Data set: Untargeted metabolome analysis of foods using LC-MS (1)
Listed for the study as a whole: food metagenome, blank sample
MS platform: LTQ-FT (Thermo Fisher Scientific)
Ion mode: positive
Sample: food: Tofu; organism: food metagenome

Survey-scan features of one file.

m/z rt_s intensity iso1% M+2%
959.156 3854 8.7e4 - -
1013.549 3854 3.6e4 69 -
961.242 3854 2.4e4 - -
958.044 3854 2.2e4 - -
610.562 3854 2.2e4 - -
986.490 3856 8.0e4 107 -
978.502 3856 8.0e4 113 -
519.753 3856 7.1e4 66 -
981.509 3856 5.3e4 - -
527.738 3859 6.3e4 54 -
967.407 3859 2.2e4 - -
997.473 3859 1.9e4 - -
938.486 3862 1.9e4 - -
973.501 3867 4.0e4 - -
928.501 3867 3.0e4 - -
945.518 3867 2.3e4 - -
686.316 3869 3.4e4 67 -
1027.512 3871 4.6e4 54 -
939.495 3882 4.2e4 60 -
1015.514 3885 4.6e4 54 29
1071.541 3887 1.2e5 58 -
907.466 3887 2.1e4 - -
647.379 3889 2.3e4 40 -
629.368 3889 2.2e4 - -
793.437 3889 1.9e4 47 -
779.414 3889 1.8e4 - -
811.448 3891 3.1e4 37 -
974.504 3891 2.0e4 - -
930.514 3891 1.9e4 - -
957.506 3893 1.5e5 46 -
899.464 3893 1.3e5 48 16
1361.603 3893 5.4e4 67 33
1032.520 3893 3.6e4 34 -
681.305 3896 5.8e4 70 -
955.494 3902 1.2e5 55 -
687.323 3902 1.1e5 82 -
658.320 3902 4.4e4 64 -
913.520 3904 1.2e5 57 14
617.298 3904 8.8e4 40 -
1373.646 3904 2.2e4 - -
